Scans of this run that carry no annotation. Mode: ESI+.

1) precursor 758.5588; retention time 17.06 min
184.0509 100
185.0182 24
186.0473 10

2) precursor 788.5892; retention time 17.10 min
603.5327 43
647.5349 23
730.5496 100

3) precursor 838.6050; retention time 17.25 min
651.6052 9
652.6112 15
653.5952 100
780.6062 17

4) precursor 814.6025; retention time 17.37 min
627.5436 12
628.6304 21
629.5290 100
756.5089 28

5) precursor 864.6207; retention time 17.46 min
604.5723 5
679.5521 100
779.4698 24
782.5911 11
806.5837 98
821.4315 4

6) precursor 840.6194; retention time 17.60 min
653.6229 11
654.7189 21
655.6115 100
781.5164 14
782.6916 14

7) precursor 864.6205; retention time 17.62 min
540.6017 5
679.6614 100
723.6740 55
763.6987 5
779.6790 7
804.6012 7
806.6340 61
820.9358 6

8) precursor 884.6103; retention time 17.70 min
184.0008 17
185.0661 3
258.0195 7
627.5996 14
781.5607 1
783.5239 7
796.8865 2
797.6177 3
816.6605 1
824.3610 2
826.6450 2
859.5059 1
884.6180 100

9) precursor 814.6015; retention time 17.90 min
627.6061 10
628.6689 16
629.6129 100
673.5914 15
756.6191 19

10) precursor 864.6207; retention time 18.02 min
540.6753 5
679.5308 100
804.4353 11
805.6945 8
806.5780 65
846.5672 5

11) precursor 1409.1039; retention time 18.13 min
702.9983 4
703.6219 70
704.6371 18
705.8202 19
706.5631 77
720.5891 8
886.6382 6
887.6483 11
888.8280 19
889.6201 100

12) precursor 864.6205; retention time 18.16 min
522.5405 6
679.5731 44
806.5786 100
846.6403 45

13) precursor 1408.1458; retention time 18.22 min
703.6118 72
704.6310 100
705.6841 28
717.6938 4
886.6720 43
887.7188 72
888.7970 27

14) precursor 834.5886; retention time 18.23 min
183.9818 100
184.9823 26
186.0146 7
649.4445 12

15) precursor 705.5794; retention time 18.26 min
184.0733 100
185.0770 30
186.0775 11

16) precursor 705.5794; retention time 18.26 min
184.0402 100
185.0309 30
186.0683 11
687.6013 14

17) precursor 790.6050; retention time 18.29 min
91.0528 4
107.0846 5
119.0855 6
121.1014 4
184.0735 100
363.2901 14
605.5436 13
649.5194 26

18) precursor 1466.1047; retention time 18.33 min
732.6013 63
733.6091 100
734.5831 54
746.6144 9
747.6124 13
748.5841 7
916.6647 7
917.7131 4
1407.1031 6

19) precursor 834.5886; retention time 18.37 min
184.0116 100
185.0250 26
186.0200 9
649.6341 10

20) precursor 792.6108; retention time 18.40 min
146.9816 18
184.0733 100
549.4891 5
587.5037 7
609.4863 15
733.4713 5

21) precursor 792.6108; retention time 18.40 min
184.0378 4
609.4839 6
651.5622 12
733.5020 37
734.5731 100
754.5208 8

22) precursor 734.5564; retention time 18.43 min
184.0801 100
185.1022 26
186.1006 10

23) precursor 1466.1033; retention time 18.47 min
732.5529 58
733.5287 100
734.5145 54
746.6608 8
747.5439 12
748.5317 9
916.6704 6
917.6296 4
1407.0217 6

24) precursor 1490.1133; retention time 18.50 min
732.5981 89
746.6393 16
758.6057 100
772.6287 15
915.6304 5
941.6547 6
1431.0710 7

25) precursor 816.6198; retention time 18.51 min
629.6841 13
630.6002 16
631.6206 100
675.5898 24
757.6892 7
758.6724 65

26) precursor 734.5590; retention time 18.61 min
184.1059 100
185.1075 28
186.0726 12

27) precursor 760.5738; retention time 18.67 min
184.0475 100
185.0413 28
186.0450 11

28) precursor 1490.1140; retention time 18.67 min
732.5895 87
746.6223 14
758.6101 100
772.7115 11
915.7253 5
941.7111 6
1431.1687 6

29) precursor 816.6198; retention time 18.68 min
476.4844 6
629.6908 13
630.6602 17
631.7109 100
675.6414 23
758.6381 72

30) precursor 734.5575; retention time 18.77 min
184.0477 100
185.0329 29
186.0529 12

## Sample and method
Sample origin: Homo sapiens
Mass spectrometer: LTQ Orbitrap Velos
Strain: Huh7 cell line
Method: positive ion mode lipidomics, LC-MS/MS
Material: cultured cells (lipid extract)
Time: 24 h post infection
Treatment: mock infection
Project: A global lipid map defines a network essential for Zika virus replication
